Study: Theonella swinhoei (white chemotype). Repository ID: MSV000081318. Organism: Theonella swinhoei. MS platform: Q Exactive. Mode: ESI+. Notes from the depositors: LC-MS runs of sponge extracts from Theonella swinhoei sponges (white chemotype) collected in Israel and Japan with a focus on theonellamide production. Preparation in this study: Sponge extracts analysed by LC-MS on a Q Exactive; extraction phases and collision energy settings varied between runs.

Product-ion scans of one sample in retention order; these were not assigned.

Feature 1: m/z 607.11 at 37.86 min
283.263:999 199.169:181 171.138:155 133.086:120 169.026:69 299.061:68 175.133:66 151.015:56 174.992:42 177.112:32

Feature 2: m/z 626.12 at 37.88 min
283.263:999 284.266:194 199.169:112 171.138:97 133.086:54 227.200:46 169.026:27 151.015:26 200.173:18 175.133:16

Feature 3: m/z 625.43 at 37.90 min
283.263:999 199.169:164 284.266:157 171.138:144 133.086:63 169.026:30 200.173:27 172.141:21 299.061:19 151.015:17

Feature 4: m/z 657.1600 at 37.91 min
429.233:999 299.062:431 227.200:363 430.237:326 175.133:263 195.084:259 283.263:184 284.266:162 416.146:143 582.247:119

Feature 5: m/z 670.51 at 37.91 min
283.263:999 284.266:206 227.201:118 175.133:64 299.061:51 157.122:28 233.175:26 149.024:20 199.169:17 285.269:17

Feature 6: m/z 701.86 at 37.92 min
175.133:999 157.122:412 233.174:353 299.062:290 227.200:163 159.138:118 176.137:59 300.061:50 173.117:48 621.418:44

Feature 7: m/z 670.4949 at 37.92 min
283.263:999 284.266:220 227.200:114 175.133:56 299.061:51 429.233:38 233.175:22 157.122:22 285.270:22 149.023:20

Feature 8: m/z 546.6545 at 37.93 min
175.133:999 233.174:380 157.122:337 299.062:257 263.128:169 362.140:150 174.072:114 232.113:113 173.072:107 176.136:94

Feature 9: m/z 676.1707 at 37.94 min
313.273:999 299.061:751 175.133:501 430.236:323 157.122:242 239.236:238 429.233:236 323.184:214 300.062:205 267.123:203

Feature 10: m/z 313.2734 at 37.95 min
57.071:999 71.086:851 95.086:533 85.102:486 83.086:334 57.034:321 81.070:287 109.102:263 69.071:228 97.102:219

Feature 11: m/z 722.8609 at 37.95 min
175.133:999 309.279:784 233.175:471 157.122:396 299.062:353 310.281:199 679.457:182 621.420:162 563.375:139 505.332:132

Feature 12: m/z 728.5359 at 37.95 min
175.133:999 157.122:368 233.174:348 299.061:191 283.262:140 159.138:111 176.136:90 309.227:72 234.179:67 291.215:66

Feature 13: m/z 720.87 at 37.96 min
175.133:999 233.175:514 157.122:374 299.062:244 291.217:109 679.461:108 621.418:107 563.378:101 176.136:97 159.138:95

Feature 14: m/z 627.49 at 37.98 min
283.263:999 284.266:224 227.200:101 171.138:69 133.086:67 199.169:67 200.173:41 169.026:34 151.015:33 172.142:33

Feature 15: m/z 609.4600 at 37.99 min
283.263:999 199.169:290 171.138:262 284.266:211 133.086:95 299.062:87 174.992:79 151.015:71 227.200:65 200.173:59

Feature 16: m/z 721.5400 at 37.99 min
175.133:999 233.175:430 157.122:421 309.278:320 299.062:191 291.215:143 159.138:135 621.419:116 563.375:105 176.136:101

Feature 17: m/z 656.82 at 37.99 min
429.233:999 430.236:314 299.061:215 283.263:137 284.266:135 581.243:128 416.146:115 431.234:94 582.247:79 389.160:77

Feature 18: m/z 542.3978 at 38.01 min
227.200:999 175.133:899 169.026:400 157.122:374 233.175:330 151.015:231 228.203:227 299.063:163 257.078:136 213.052:131

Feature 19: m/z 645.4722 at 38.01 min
299.062:999 175.133:584 151.015:435 169.026:417 157.122:283 300.061:274 142.051:219 313.273:213 213.052:183 177.112:177

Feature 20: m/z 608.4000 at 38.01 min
283.263:999 199.169:399 171.138:358 284.266:148 133.086:94 151.015:80 299.061:75 200.173:66 169.026:63 174.992:52

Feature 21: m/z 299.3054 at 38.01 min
83.086:999 97.102:930 69.071:879 95.086:697 81.070:595 57.071:516 71.086:449 111.117:445 109.101:422 135.117:407

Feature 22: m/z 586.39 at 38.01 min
256.263:999 125.000:520 151.015:318 169.026:308 133.086:280 257.267:200 227.200:169 299.061:134 213.052:106 195.042:92

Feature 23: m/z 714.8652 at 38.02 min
283.263:999 175.133:373 284.266:187 233.174:166 157.122:147 313.273:126 310.158:113 227.201:95 299.061:93 329.175:90

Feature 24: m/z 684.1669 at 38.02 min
175.133:999 299.062:873 353.265:818 157.122:557 227.201:340 300.061:318 233.175:306 285.009:261 354.270:248 255.232:209

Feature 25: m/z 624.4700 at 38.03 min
283.263:999 199.169:595 171.138:533 200.173:89 133.086:87 172.141:66 169.026:58 151.015:50 142.051:34 257.079:30

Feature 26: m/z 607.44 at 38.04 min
283.263:999 199.169:572 171.138:500 133.086:143 151.015:106 174.992:105 169.026:97 299.061:87 175.133:80 200.173:74

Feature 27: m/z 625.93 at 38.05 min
283.263:999 199.169:359 171.138:311 284.266:181 133.086:81 200.173:59 172.141:41 169.026:38 151.016:37 227.201:36

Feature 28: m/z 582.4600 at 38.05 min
283.263:999 284.266:214 227.200:188 133.086:123 125.000:93 199.169:83 171.138:78 169.026:73 151.015:47 340.320:37

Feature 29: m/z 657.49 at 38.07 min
429.233:999 175.133:396 430.236:367 299.061:365 227.200:318 195.084:239 233.174:180 157.122:177 416.145:126 582.245:125

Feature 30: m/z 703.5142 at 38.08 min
175.133:999 299.061:576 169.026:565 157.122:496 233.175:381 213.052:243 300.062:201 355.070:181 285.008:102 701.480:95

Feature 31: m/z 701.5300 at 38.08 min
175.133:999 299.061:476 157.122:412 233.175:346 227.200:268 283.261:135 300.061:123 563.376:119 355.070:110 159.138:108

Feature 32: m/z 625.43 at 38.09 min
283.263:999 199.169:271 171.138:241 284.266:166 133.086:82 151.015:57 169.026:49 200.173:43 172.141:29 299.061:25

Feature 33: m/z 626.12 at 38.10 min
283.263:999 199.169:227 284.266:211 171.138:204 133.086:77 227.200:77 169.026:42 200.172:36 151.015:36 172.141:32

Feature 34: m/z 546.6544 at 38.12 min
175.133:999 233.174:403 157.122:350 299.061:144 176.136:127 159.138:98 263.127:94 309.227:91 234.178:51 291.216:49

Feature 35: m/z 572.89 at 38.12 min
125.000:999 133.086:897 169.026:777 151.015:473 299.061:367 175.133:274 257.078:247 213.052:234 177.112:214 142.051:204

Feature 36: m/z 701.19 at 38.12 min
175.133:999 299.061:700 233.175:549 227.201:455 157.122:450 283.263:222 307.262:196 284.267:188 300.061:166 285.009:155

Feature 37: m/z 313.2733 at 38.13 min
57.071:999 71.086:858 85.102:559 95.086:479 81.071:335 57.034:300 83.086:293 69.071:245 109.102:229 97.102:192

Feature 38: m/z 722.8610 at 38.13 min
175.133:999 309.278:655 157.122:456 233.174:449 299.061:312 310.282:154 704.603:140 176.136:137 159.138:134 563.376:116

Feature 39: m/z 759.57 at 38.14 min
283.263:999 284.266:230 299.061:162 227.200:81 175.133:65 363.172:54 364.174:48 313.273:45 300.062:39 307.263:36

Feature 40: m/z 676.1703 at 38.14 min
313.273:999 299.061:297 239.237:268 175.133:238 233.174:120 157.122:107 300.062:90 257.247:81 267.122:81 323.186:68

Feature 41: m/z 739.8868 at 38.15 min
309.278:999 175.133:895 283.263:442 233.175:406 157.122:310 310.282:230 679.459:134 737.502:133 299.061:130 291.216:127

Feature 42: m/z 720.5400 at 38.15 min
175.133:999 233.175:474 299.061:407 157.122:361 704.600:178 679.456:125 159.138:119 621.416:119 307.263:99 300.063:98

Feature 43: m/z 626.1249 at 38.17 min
283.263:999 284.266:204 199.169:105 171.138:81 227.200:77 133.086:63 299.062:45 327.254:33 245.226:26 175.133:25

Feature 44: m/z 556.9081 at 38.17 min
175.133:999 299.061:749 355.069:705 356.070:672 285.009:607 357.067:564 223.064:501 169.026:424 233.174:419 300.062:383

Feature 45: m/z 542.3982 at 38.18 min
175.133:999 227.201:879 169.026:354 157.122:345 233.174:297 151.015:196 228.204:185 213.052:124 299.062:123 257.078:93

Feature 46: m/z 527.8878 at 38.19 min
169.026:999 261.221:944 175.133:869 151.015:563 257.078:499 213.052:464 227.200:456 177.112:281 301.104:278 389.157:241

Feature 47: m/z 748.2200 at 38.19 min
175.133:999 299.061:890 233.174:434 157.122:414 169.026:360 300.062:248 307.263:201 355.070:185 321.133:170 285.009:162

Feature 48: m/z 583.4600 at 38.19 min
283.263:999 284.266:247 227.200:102 133.086:73 125.000:41 169.026:37 304.261:36 151.015:25 285.268:24 177.112:16

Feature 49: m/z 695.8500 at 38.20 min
309.278:999 283.263:313 310.282:187 175.133:101 299.061:89 233.174:55 157.122:42 581.240:40 300.062:27 307.264:25

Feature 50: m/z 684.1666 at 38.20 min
175.133:999 299.061:910 353.266:479 157.122:467 233.174:324 285.009:300 355.069:284 300.062:282 227.201:277 359.028:235

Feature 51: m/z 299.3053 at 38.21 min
83.086:999 97.102:958 69.071:902 95.086:639 81.070:565 57.071:513 111.117:466 135.117:458 71.086:415 109.101:409

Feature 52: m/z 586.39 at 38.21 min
227.200:999 256.263:660 284.266:536 125.000:505 133.086:437 304.260:429 283.262:404 151.015:392 169.026:329 285.269:309

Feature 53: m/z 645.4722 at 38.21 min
299.061:999 175.133:555 169.026:291 300.061:268 313.273:264 157.122:230 285.008:185 301.058:169 355.069:166 149.023:148

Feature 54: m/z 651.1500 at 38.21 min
309.278:999 310.282:150 283.263:137 175.133:25 299.061:20 157.122:13 307.263:12 233.175:10

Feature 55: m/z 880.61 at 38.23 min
299.061:999 300.062:309 213.052:270 313.273:249 355.069:206 579.529:200 257.078:199 307.262:160 231.063:147 301.059:140

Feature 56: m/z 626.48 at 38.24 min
283.263:999 284.266:207 227.200:115 133.086:44 199.169:32 175.133:28 299.061:28 171.138:24 143.107:19 285.268:17

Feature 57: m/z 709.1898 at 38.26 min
175.133:999 157.122:497 299.061:479 233.174:464 428.389:262 399.362:199 283.262:191 300.062:171 355.069:124 353.213:118

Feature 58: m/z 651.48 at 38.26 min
309.278:999 283.263:300 310.282:164 175.133:36 299.061:32 157.122:10

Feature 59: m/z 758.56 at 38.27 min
283.263:999 284.266:212 175.133:132 363.171:98 299.061:78 233.174:67 157.122:47 307.109:43 227.200:41 364.175:28

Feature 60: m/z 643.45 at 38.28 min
299.061:999 169.026:758 133.086:615 175.133:443 283.263:337 227.200:184 300.062:179 157.122:171 285.009:148 255.231:123
